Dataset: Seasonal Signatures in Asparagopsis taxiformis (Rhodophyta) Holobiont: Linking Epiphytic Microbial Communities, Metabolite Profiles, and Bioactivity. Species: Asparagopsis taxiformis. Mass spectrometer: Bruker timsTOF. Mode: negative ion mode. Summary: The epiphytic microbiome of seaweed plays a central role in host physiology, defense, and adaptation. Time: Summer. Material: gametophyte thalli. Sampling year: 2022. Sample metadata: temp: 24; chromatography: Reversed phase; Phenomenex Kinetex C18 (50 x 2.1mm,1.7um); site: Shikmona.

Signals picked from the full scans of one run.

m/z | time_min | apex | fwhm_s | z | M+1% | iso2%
346.8424 | 4.75 | 7.0e3 | 12 | - | - | -
380.7452 | 4.75 | 3.8e3 | 18 | - | - | -
360.8568 | 4.75 | 3.2e3 | 15 | - | - | -
426.7507 | 4.75 | 2.6e3 | 27 | - | - | -
573.6020 | 4.75 | 1.5e3 | 24 | - | - | -
160.9224 | 4.75 | 1.4e3 | 14 | - | - | -
342.8465 | 4.78 | 7.0e3 | 12 | - | - | -
362.8547 | 4.78 | 6.0e3 | 18 | - | - | -
454.7458 | 4.78 | 5.4e3 | 12 | - | - | -
452.7479 | 4.78 | 3.3e3 | 10 | - | - | -
456.7427 | 4.78 | 2.6e3 | 23 | - | - | -
364.8527 | 4.78 | 2.6e3 | 19 | - | - | -
587.6166 | 4.78 | 2.3e3 | 29 | - | - | -
376.7490 | 4.78 | 2.2e3 | 24 | - | - | -
352.8105 | 4.78 | 2.2e3 | 9 | - | - | -
520.6746 | 4.78 | 1.9e3 | 15 | - | - | -
374.7533 | 4.78 | 1.9e3 | 22 | - | - | -
322.7989 | 4.78 | 1.9e3 | 15 | - | - | -
480.7160 | 4.78 | 1.8e3 | 19 | - | - | -
162.9204 | 4.78 | 1.7e3 | 15 | - | - | -
402.7640 | 4.78 | 1.6e3 | 10 | - | - | -
382.7435 | 4.78 | 1.4e3 | 14 | - | - | -
242.1766 | 4.81 | 4.8e3 | 10 | - | - | -
469.6888 | 4.81 | 3.7e3 | 10 | - | - | -
184.8833 | 4.81 | 3.7e3 | 36 | - | - | -
414.7241 | 4.81 | 2.6e3 | 33 | - | - | -
467.6919 | 4.81 | 2.5e3 | 8 | - | - | -
471.6876 | 4.81 | 2.3e3 | 7 | - | - | -
324.7958 | 4.81 | 2.3e3 | 19 | - | - | -
518.6764 | 4.81 | 2.2e3 | 16 | - | - | -
558.5643 | 4.81 | 2.0e3 | 15 | - | - | -
550.5990 | 4.81 | 2.0e3 | 27 | - | - | -
556.5660 | 4.81 | 2.0e3 | 20 | - | - | -
145.0143 | 4.81 | 1.8e3 | 89 | - | - | -
574.5770 | 4.81 | 1.7e3 | 14 | - | - | -
576.5750 | 4.81 | 1.7e3 | 17 | - | - | -
264.8099 | 4.81 | 1.6e3 | 20 | - | - | -
589.6145 | 4.84 | 7.1e3 | 36 | - | - | -
436.7707 | 4.84 | 5.0e3 | 8 | - | - | -
438.7681 | 4.84 | 3.7e3 | 11 | - | - | -
182.8854 | 4.84 | 3.1e3 | 18 | - | - | -
595.6089 | 4.84 | 2.1e3 | 34 | - | - | -
418.7601 | 4.84 | 2.0e3 | 24 | - | - | -
420.7577 | 4.84 | 2.0e3 | 18 | - | - | -
434.7727 | 4.84 | 2.0e3 | 8 | - | - | -
472.6889 | 4.84 | 1.6e3 | 12 | - | - | -
114.8956 | 4.86 | 6.9e3 | 17 | - | - | -
386.7467 | 4.86 | 2.1e3 | 14 | - | - | -
253.1444 | 4.86 | 1.8e3 | 9 | - | - | -
390.7446 | 4.86 | 1.8e3 | 14 | - | - | -
209.1548 | 4.86 | 1.7e3 | 6 | - | - | -
560.5620 | 4.86 | 1.2e3 | 7 | - | - | -
392.7631 | 4.88 | 3.4e3 | 23 | - | - | -
504.6811 | 4.88 | 3.3e3 | 20 | - | - | -
390.7651 | 4.88 | 3.1e3 | 20 | - | - | -
474.6862 | 4.88 | 2.4e3 | 26 | - | - | -
516.6766 | 4.88 | 2.0e3 | 14 | - | - | -
538.6616 | 4.88 | 1.9e3 | 19 | - | - | -
394.7596 | 4.88 | 1.7e3 | 9 | - | - | -
230.9303 | 4.88 | 1.7e3 | 12 | - | - | -
346.7353 | 4.88 | 1.6e3 | 14 | - | - | -
388.7662 | 4.88 | 1.2e3 | 7 | - | - | -
310.8390 | 4.91 | 3.1e3 | 20 | - | - | -
372.7318 | 4.91 | 3.0e3 | 23 | - | - | -
118.8906 | 4.91 | 2.5e3 | 15 | - | - | -
312.8361 | 4.91 | 2.0e3 | 15 | - | - | -
308.8405 | 4.91 | 1.8e3 | 21 | - | - | -
637.6016 | 4.91 | 1.7e3 | 27 | - | - | -
232.9277 | 4.91 | 1.6e3 | 12 | - | - | -
639.5992 | 4.93 | 1.8e3 | 31 | - | - | -
416.7222 | 4.93 | 1.7e3 | 30 | - | - | -
536.6621 | 4.93 | 1.6e3 | 21 | - | - | -
606.6482 | 4.96 | 3.2e3 | 13 | - | - | -
412.7263 | 4.96 | 2.4e3 | 29 | - | - | -
370.8964 | 4.96 | 2.2e3 | 10 | - | - | -
604.6511 | 4.96 | 1.8e3 | 12 | - | - | -
608.6465 | 4.98 | 2.5e3 | 15 | - | - | -
578.6121 | 4.98 | 2.0e3 | 10 | - | - | -
652.5962 | 5.00 | 6.0e3 | 10 | - | - | -
654.5934 | 5.00 | 3.8e3 | 10 | - | - | -
580.6101 | 5.00 | 3.6e3 | 13 | - | - | -
582.6088 | 5.00 | 2.6e3 | 15 | - | - | -
476.6845 | 5.00 | 2.2e3 | 30 | - | - | -
584.6057 | 5.00 | 1.7e3 | 8 | - | - | -
650.5978 | 5.03 | 6.9e3 | 10 | - | - | -
370.7421 | 5.03 | 4.3e3 | 19 | - | - | -
336.7554 | 5.03 | 3.7e3 | 19 | - | - | -
648.6005 | 5.03 | 3.6e3 | 12 | - | - | -
378.8285 | 5.03 | 2.8e3 | 12 | - | - | -
412.6853 | 5.05 | 4.0e3 | 13 | - | - | -
154.1238 | 5.05 | 2.6e3 | 9 | - | - | -
514.7447 | 5.05 | 2.5e3 | 10 | - | - | -
494.6489 | 5.05 | 2.5e3 | 9 | - | - | -
516.7425 | 5.05 | 2.2e3 | 8 | - | - | -
144.9650 | 5.05 | 1.9e3 | 92 | - | - | -
376.8303 | 5.05 | 1.8e3 | 9 | - | - | -
348.7542 | 5.05 | 1.7e3 | 12 | - | - | -
496.6479 | 5.05 | 1.7e3 | 6 | - | - | -
350.7523 | 5.05 | 1.6e3 | 11 | - | - | -
380.8265 | 5.05 | 1.5e3 | 6 | - | - | -
566.5950 | 5.08 | 5.7e3 | 12 | - | - | -
560.6016 | 5.08 | 5.1e3 | 14 | - | - | -
366.7471 | 5.08 | 4.6e3 | 21 | - | - | -
454.6776 | 5.08 | 4.4e3 | 18 | - | - | -
330.7616 | 5.08 | 3.7e3 | 18 | - | - | -
288.7363 | 5.08 | 2.4e3 | 29 | - | - | -
464.7424 | 5.10 | 1.5e3 | 8 | - | - | -
344.7807 | 5.13 | 2.8e3 | 64 | - | - | -
462.7454 | 5.13 | 2.7e3 | 14 | - | - | -
504.6637 | 5.13 | 2.4e3 | 8 | - | - | -
460.7478 | 5.13 | 2.4e3 | 17 | - | - | -
282.7356 | 5.13 | 2.1e3 | 46 | - | - | -
506.6597 | 5.13 | 2.1e3 | 15 | - | - | -
299.0445 | 5.13 | 1.9e3 | 19 | - | - | -
288.7906 | 5.13 | 1.2e3 | 12 | - | - | -
103.0038 | 5.15 | 4.7e3 | 93 | - | - | -
388.6395 | 5.15 | 2.1e3 | 42 | - | - | -
458.7522 | 5.15 | 1.3e3 | 19 | - | - | -
284.7347 | 5.18 | 6.3e3 | 54 | - | - | -
508.6920 | 5.18 | 5.2e3 | 10 | - | - | -
179.8445 | 5.18 | 3.2e3 | 78 | - | - | -
206.9120 | 5.18 | 2.4e3 | 12 | - | - | -
288.7314 | 5.18 | 2.4e3 | 21 | - | - | -
294.6898 | 5.18 | 2.3e3 | 83 | - | - | -
418.8171 | 5.18 | 1.5e3 | 6 | - | - | -
506.6943 | 5.21 | 7.1e3 | 9 | - | - | -
286.7336 | 5.21 | 7.1e3 | 57 | - | - | -
470.6095 | 5.21 | 5.3e3 | 28 | - | - | -
504.6957 | 5.21 | 4.8e3 | 9 | - | - | -
118.9116 | 5.21 | 2.6e3 | 129 | - | - | -
204.9142 | 5.21 | 2.5e3 | 18 | - | - | -
292.7481 | 5.21 | 2.4e3 | 38 | - | - | -
510.6888 | 5.21 | 1.9e3 | 9 | - | - | -
391.6670 | 5.21 | 1.3e3 | 12 | - | - | -
222.8178 | 5.21 | 1.2e3 | 21 | - | - | -
348.7759 | 5.21 | 1.1e3 | 15 | - | - | -
622.5218 | 5.23 | 7.4e3 | 24 | - | - | -
298.6864 | 5.23 | 5.0e3 | 34 | - | - | -
296.6882 | 5.23 | 4.3e3 | 44 | - | - | -
181.8424 | 5.23 | 3.6e3 | 77 | - | - | -
412.7493 | 5.23 | 3.2e3 | 9 | - | - | -
556.6751 | 5.23 | 3.0e3 | 14 | - | - | -
414.7471 | 5.23 | 2.9e3 | 9 | - | - | -
554.6781 | 5.23 | 2.6e3 | 12 | - | - | -
300.6836 | 5.23 | 2.6e3 | 25 | - | - | -
628.5951 | 5.23 | 2.0e3 | 10 | - | - | -
552.6808 | 5.23 | 1.6e3 | 9 | - | - | -
386.6415 | 5.23 | 1.5e3 | 25 | - | - | -
390.6373 | 5.23 | 1.5e3 | 15 | - | - | -
224.8767 | 5.23 | 1.4e3 | 24 | - | - | -
276.8194 | 5.26 | 7.3e3 | 47 | - | - | -
282.9095 | 5.26 | 6.5e3 | 16 | - | - | -
280.9114 | 5.26 | 5.7e3 | 19 | - | - | -
496.7536 | 5.26 | 5.0e3 | 17 | - | - | -
502.7478 | 5.26 | 4.5e3 | 21 | - | - | -
606.5095 | 5.26 | 4.1e3 | 28 | - | - | -
497.7554 | 5.26 | 3.5e3 | 19 | - | - | -
346.7788 | 5.26 | 3.2e3 | 73 | - | - | -
558.6730 | 5.26 | 2.5e3 | 20 | - | - | -
240.7519 | 5.26 | 2.2e3 | 47 | - | - | -
630.5912 | 5.26 | 2.0e3 | 9 | - | - | -
386.6871 | 5.26 | 1.8e3 | 23 | - | - | -
632.5888 | 5.26 | 1.7e3 | 6 | - | - | -
482.7384 | 5.26 | 1.6e3 | 16 | - | - | -
279.9148 | 5.26 | 1.6e3 | 12 | - | - | -
294.7455 | 5.26 | 1.4e3 | 25 | - | - | -
492.5460 | 5.26 | 1.3e3 | 11 | - | - | -
195.1026 | 5.28 | 6.3e3 | 9 | - | - | -
472.6077 | 5.28 | 5.4e3 | 28 | - | - | -
436.6894 | 5.28 | 2.9e3 | 36 | - | - | -
474.6057 | 5.28 | 2.5e3 | 31 | - | - | -
255.1247 | 5.28 | 2.4e3 | 9 | - | - | -
420.7582 | 5.28 | 2.2e3 | 22 | - | - | -
290.7494 | 5.28 | 2.2e3 | 31 | - | - | -
221.0674 | 5.28 | 2.0e3 | 32 | - | - | -
281.9136 | 5.28 | 1.9e3 | 13 | - | - | -
418.7594 | 5.28 | 1.9e3 | 14 | - | - | -
570.6898 | 5.28 | 1.9e3 | 40 | - | - | -
176.8497 | 5.28 | 1.6e3 | 28 | - | - | -
572.6892 | 5.28 | 1.4e3 | 16 | - | - | -
608.5215 | 5.28 | 1.2e3 | 18 | - | - | -
388.6857 | 5.31 | 6.5e3 | 33 | - | - | -
430.6960 | 5.31 | 5.7e3 | 38 | - | - | -
454.5970 | 5.31 | 5.1e3 | 25 | - | - | -
452.5990 | 5.31 | 4.9e3 | 25 | - | - | -
768.3596 | 5.31 | 4.7e3 | 23 | - | - | -
598.5169 | 5.31 | 4.6e3 | 24 | - | - | -
312.7554 | 5.31 | 4.6e3 | 28 | - | - | -
624.5200 | 5.31 | 3.2e3 | 24 | - | - | -
456.5945 | 5.31 | 3.1e3 | 21 | - | - | -
450.6009 | 5.31 | 3.0e3 | 23 | - | - | -
167.1077 | 5.31 | 2.7e3 | 11 | - | - | -
468.6118 | 5.31 | 2.7e3 | 31 | - | - | -
448.7070 | 5.31 | 1.7e3 | 30 | - | - | -
568.6923 | 5.31 | 1.5e3 | 8 | - | - | -
758.3691 | 5.31 | 1.5e3 | 15 | - | - | -
261.0603 | 5.31 | 1.4e3 | 11 | - | - | -
552.5979 | 5.33 | 7.3e3 | 7 | - | - | -
434.6917 | 5.33 | 6.2e3 | 38 | - | - | -
392.6816 | 5.33 | 6.2e3 | 31 | - | - | -
374.7329 | 5.33 | 5.7e3 | 7 | - | - | -
550.5989 | 5.33 | 4.9e3 | 8 | - | - | -
306.7615 | 5.33 | 4.6e3 | 29 | - | - | -
760.3678 | 5.33 | 4.3e3 | 25 | - | - | -
616.5277 | 5.33 | 3.1e3 | 26 | - | - | -
450.7047 | 5.33 | 2.7e3 | 38 | - | - | -
238.7537 | 5.33 | 2.5e3 | 49 | - | - | -
380.8438 | 5.33 | 1.9e3 | 12 | - | - | -
856.3564 | 5.33 | 1.8e3 | 23 | - | - | -
668.5124 | 5.33 | 1.4e3 | 12 | - | - | -
344.6750 | 5.33 | 1.4e3 | 15 | - | - | -
770.3572 | 5.33 | 1.3e3 | 11 | - | - | -
225.1499 | 5.36 | 5.6e3 | 9 | - | - | -
394.6803 | 5.36 | 1.9e3 | 29 | - | - | -
506.5911 | 5.36 | 1.6e3 | 12 | - | - | -
648.5037 | 5.36 | 1.2e3 | 13 | - | - | -
625.5156 | 5.39 | 3.5e3 | 13 | - | - | -
474.7668 | 5.42 | 4.2e3 | 9 | - | - | -
642.5937 | 5.42 | 3.9e3 | 11 | - | - | -
623.5187 | 5.42 | 3.8e3 | 11 | - | - | -
480.7617 | 5.42 | 3.4e3 | 9 | - | - | -
632.6052 | 5.42 | 2.8e3 | 9 | - | - | -
243.8441 | 5.42 | 1.6e3 | 16 | - | - | -
858.3548 | 5.42 | 1.6e3 | 23 | - | - | -
452.6402 | 5.45 | 3.1e3 | 11 | - | - | -
352.8491 | 5.45 | 2.1e3 | 14 | - | - | -
518.7568 | 5.45 | 2.0e3 | 7 | - | - | -
428.6985 | 5.45 | 1.9e3 | 28 | - | - | -
682.6071 | 5.48 | 6.9e3 | 9 | - | - | -
676.6130 | 5.48 | 6.2e3 | 11 | - | - | -
726.5968 | 5.48 | 6.1e3 | 11 | - | - | -
594.6888 | 5.48 | 5.6e3 | 11 | - | - | -
602.6806 | 5.48 | 4.9e3 | 11 | - | - | -
696.6207 | 5.48 | 4.8e3 | 11 | - | - | -
268.8279 | 5.48 | 4.7e3 | 20 | - | - | -
724.5987 | 5.48 | 4.3e3 | 11 | - | - | -
728.5943 | 5.48 | 4.2e3 | 9 | - | - | -
698.6189 | 5.48 | 3.9e3 | 11 | - | - | -
373.1017 | 5.48 | 3.2e3 | 9 | - | - | -
375.1003 | 5.48 | 2.7e3 | 9 | - | - | -
266.8297 | 5.48 | 2.7e3 | 28 | - | - | -
235.1345 | 5.48 | 2.6e3 | 7 | - | - | -
700.6169 | 5.48 | 2.5e3 | 11 | - | - | -
694.6223 | 5.48 | 2.2e3 | 10 | - | - | -
438.6849 | 5.48 | 2.0e3 | 27 | - | - | -
520.7495 | 5.48 | 1.4e3 | 10 | - | - | -
528.6630 | 5.51 | 4.3e3 | 7 | - | - | -
188.9057 | 5.51 | 2.1e3 | 78 | - | - | -
309.1712 | 5.54 | 5.6e3 | 14 | - | - | -
408.6712 | 5.54 | 3.6e3 | 7 | - | - | -
644.6051 | 5.54 | 1.6e3 | 6 | - | - | -
454.7009 | 5.54 | 1.1e3 | 6 | - | - | -
354.7204 | 5.57 | 5.8e3 | 10 | - | - | -
358.7163 | 5.57 | 3.3e3 | 8 | - | - | -
719.4891 | 5.57 | 3.0e3 | 6 | - | - | -
717.4930 | 5.57 | 2.3e3 | 7 | - | - | -
452.7026 | 5.57 | 2.2e3 | 36 | - | - | -
426.8487 | 5.57 | 2.0e3 | 6 | - | - | -
646.6048 | 5.57 | 1.6e3 | 8 | - | - | -
474.7240 | 5.57 | 1.5e3 | 16 | - | - | -
522.6685 | 5.60 | 6.6e3 | 23 | - | - | -
669.5059 | 5.60 | 5.2e3 | 8 | - | - | -
478.7189 | 5.60 | 5.1e3 | 25 | - | - | -
673.5019 | 5.60 | 5.0e3 | 8 | - | - | -
520.6705 | 5.60 | 4.9e3 | 23 | - | - | -
439.6790 | 5.60 | 3.5e3 | 7 | - | - | -
454.6571 | 5.60 | 3.4e3 | 16 | - | - | -
452.6603 | 5.60 | 3.0e3 | 10 | - | - | -
289.8321 | 5.60 | 2.4e3 | 7 | - | - | -
520.7717 | 5.60 | 2.3e3 | 7 | - | - | -
437.6808 | 5.60 | 1.9e3 | 7 | - | - | -
334.7254 | 5.60 | 1.9e3 | 19 | - | - | -
524.6670 | 5.62 | 5.4e3 | 25 | - | - | -
502.6424 | 5.62 | 4.3e3 | 24 | - | - | -
476.7211 | 5.62 | 4.3e3 | 21 | - | - | -
398.7513 | 5.62 | 4.2e3 | 32 | - | - | -
588.6660 | 5.62 | 3.8e3 | 12 | - | - | -
442.6784 | 5.62 | 3.5e3 | 8 | - | - | -
526.6667 | 5.62 | 3.4e3 | 19 | - | - | -
480.7171 | 5.62 | 2.7e3 | 25 | - | - | -
440.6803 | 5.62 | 2.6e3 | 14 | - | - | -
840.4004 | 5.62 | 1.2e3 | 7 | - | - | -
838.3631 | 5.65 | 5.9e3 | 9 | - | - | -
836.3657 | 5.65 | 5.5e3 | 9 | - | - | -
560.6017 | 5.65 | 4.7e3 | 36 | - | - | -
840.3627 | 5.65 | 4.7e3 | 10 | - | - | -
566.5957 | 5.65 | 4.3e3 | 33 | - | - | -
504.5989 | 5.65 | 4.0e3 | 10 | - | - | -
498.7275 | 5.65 | 3.7e3 | 21 | - | - | -
630.5087 | 5.65 | 3.0e3 | 9 | - | - | -
253.1086 | 5.65 | 2.6e3 | 66 | - | - | -
632.5069 | 5.65 | 2.4e3 | 7 | - | - | -
842.3590 | 5.65 | 2.4e3 | 7 | - | - | -
336.7549 | 5.65 | 2.2e3 | 19 | - | - | -
382.8597 | 5.65 | 2.1e3 | 10 | - | - | -
512.6827 | 5.65 | 2.1e3 | 12 | - | - | -
115.0038 | 5.65 | 1.9e3 | 7 | - | - | -
492.7345 | 5.65 | 1.8e3 | 17 | - | - | -
164.8994 | 5.65 | 1.6e3 | 7 | - | - | -
882.3541 | 5.68 | 6.7e3 | 10 | - | - | -
888.3479 | 5.68 | 6.6e3 | 10 | - | - | -
496.7294 | 5.68 | 6.0e3 | 24 | - | - | -
494.7315 | 5.68 | 5.2e3 | 21 | - | - | -
546.6366 | 5.68 | 4.4e3 | 10 | - | - | -
544.6405 | 5.68 | 4.0e3 | 12 | - | - | -
480.7378 | 5.68 | 2.8e3 | 18 | - | - | -
880.3553 | 5.68 | 2.5e3 | 9 | - | - | -
632.6462 | 5.68 | 2.5e3 | 15 | - | - | -
548.6318 | 5.68 | 2.5e3 | 12 | - | - | -
628.5097 | 5.68 | 2.4e3 | 9 | - | - | -
890.3451 | 5.68 | 2.2e3 | 7 | - | - | -
520.5900 | 5.68 | 2.1e3 | 12 | - | - | -
518.5930 | 5.68 | 1.9e3 | 10 | - | - | -
510.6847 | 5.68 | 1.5e3 | 14 | - | - | -
698.5038 | 5.68 | 1.5e3 | 13 | - | - | -
420.7169 | 5.68 | 1.3e3 | 12 | - | - | -
544.6750 | 5.71 | 6.7e3 | 9 | - | - | -
536.6837 | 5.71 | 6.0e3 | 9 | - | - | -
250.7536 | 5.71 | 5.9e3 | 11 | - | - | -
252.7518 | 5.71 | 5.0e3 | 11 | - | - | -
400.7080 | 5.71 | 4.8e3 | 14 | - | - | -
338.8522 | 5.71 | 3.7e3 | 7 | - | - | -
310.8391 | 5.71 | 2.2e3 | 21 | - | - | -
492.6367 | 5.71 | 2.1e3 | 10 | - | - | -
482.7353 | 5.71 | 2.1e3 | 16 | - | - | -
630.6490 | 5.71 | 1.8e3 | 11 | - | - | -
518.6722 | 5.71 | 1.6e3 | 28 | - | - | -
422.7140 | 5.71 | 1.3e3 | 9 | - | - | -
496.6890 | 5.74 | 5.5e3 | 11 | - | - | -
494.6910 | 5.74 | 4.5e3 | 7 | - | - | -
586.6672 | 5.74 | 4.1e3 | 16 | - | - | -
404.7454 | 5.74 | 4.1e3 | 30 | - | - | -
634.6444 | 5.74 | 2.3e3 | 14 | - | - | -
504.6393 | 5.74 | 2.0e3 | 18 | - | - | -
406.7014 | 5.74 | 1.6e3 | 7 | - | - | -
292.8460 | 5.74 | 1.4e3 | 52 | - | - | -
260.8416 | 5.74 | 1.2e3 | 23 | - | - | -
588.5980 | 5.77 | 5.4e3 | 11 | - | - | -
530.6770 | 5.77 | 5.4e3 | 9 | - | - | -
594.6310 | 5.77 | 5.2e3 | 9 | - | - | -
586.6001 | 5.77 | 4.5e3 | 9 | - | - | -
592.6330 | 5.77 | 4.0e3 | 7 | - | - | -
678.6286 | 5.77 | 3.6e3 | 9 | - | - | -
676.6313 | 5.77 | 3.2e3 | 13 | - | - | -
718.5229 | 5.77 | 2.7e3 | 14 | - | - | -
720.5209 | 5.77 | 2.6e3 | 7 | - | - | -
584.6019 | 5.77 | 2.5e3 | 11 | - | - | -
716.5239 | 5.77 | 2.3e3 | 38 | - | - | -
580.6984 | 5.77 | 1.6e3 | 11 | - | - | -
161.1003 | 5.77 | 1.5e3 | 19 | - | - | -
582.6962 | 5.77 | 1.4e3 | 9 | - | - | -
526.6806 | 5.80 | 5.8e3 | 11 | - | - | -
510.6684 | 5.80 | 5.4e3 | 7 | - | - | -
596.6059 | 5.80 | 4.3e3 | 7 | - | - | -
512.6669 | 5.80 | 4.1e3 | 9 | - | - | -
508.6710 | 5.80 | 3.9e3 | 9 | - | - | -
634.5879 | 5.80 | 3.6e3 | 7 | - | - | -
642.5789 | 5.80 | 3.3e3 | 7 | - | - | -
380.7457 | 5.80 | 2.0e3 | 11 | - | - | -
290.8479 | 5.80 | 1.6e3 | 22 | - | - | -
532.6736 | 5.80 | 1.5e3 | 9 | - | - | -
936.3345 | 5.83 | 6.5e3 | 9 | - | - | -
666.4950 | 5.83 | 6.5e3 | 11 | - | - | -
664.4968 | 5.83 | 6.2e3 | 9 | - | - | -
928.3425 | 5.83 | 6.1e3 | 11 | - | - | -
244.8283 | 5.83 | 5.8e3 | 20 | - | - | -
496.6406 | 5.83 | 4.6e3 | 18 | - | - | -
386.7505 | 5.83 | 4.0e3 | 7 | - | - | -
684.5073 | 5.83 | 3.9e3 | 11 | - | - | -
682.5079 | 5.83 | 3.9e3 | 11 | - | - | -
492.6446 | 5.83 | 3.7e3 | 18 | - | - | -
242.8304 | 5.83 | 3.4e3 | 22 | - | - | -
662.4993 | 5.83 | 3.3e3 | 9 | - | - | -
392.7456 | 5.83 | 3.2e3 | 9 | - | - | -
676.4980 | 5.83 | 3.1e3 | 14 | - | - | -
424.6733 | 5.83 | 3.1e3 | 15 | - | - | -
262.8216 | 5.83 | 3.0e3 | 16 | - | - | -
246.8258 | 5.83 | 3.0e3 | 19 | - | - | -
678.4960 | 5.83 | 2.9e3 | 16 | - | - | -
566.7313 | 5.83 | 2.9e3 | 9 | - | - | -
264.8196 | 5.83 | 2.7e3 | 9 | - | - | -
680.5029 | 5.83 | 2.5e3 | 11 | - | - | -
384.7405 | 5.83 | 2.4e3 | 11 | - | - | -
576.5638 | 5.83 | 2.2e3 | 7 | - | - | -
674.5055 | 5.83 | 2.1e3 | 20 | - | - | -
560.6503 | 5.83 | 1.9e3 | 7 | - | - | -
604.6410 | 5.83 | 1.9e3 | 8 | - | - | -
696.5047 | 5.83 | 1.9e3 | 13 | - | - | -
382.7433 | 5.83 | 1.8e3 | 11 | - | - | -
226.8739 | 5.83 | 1.7e3 | 39 | - | - | -
340.7675 | 5.83 | 1.7e3 | 14 | - | - | -
338.7700 | 5.83 | 1.7e3 | 13 | - | - | -
405.8115 | 5.83 | 1.6e3 | 17 | - | - | -
562.6485 | 5.83 | 1.5e3 | 7 | - | - | -
694.5063 | 5.83 | 1.2e3 | 9 | - | - | -
372.7118 | 5.83 | 1.1e3 | 23 | - | - | -
239.1293 | 5.86 | 6.6e3 | 10 | - | - | -
406.8083 | 5.86 | 6.5e3 | 24 | 1 | 32 | -
239.0926 | 5.86 | 4.4e3 | 7 | - | - | -
606.6385 | 5.86 | 4.3e3 | 22 | 1 | 38 | 99
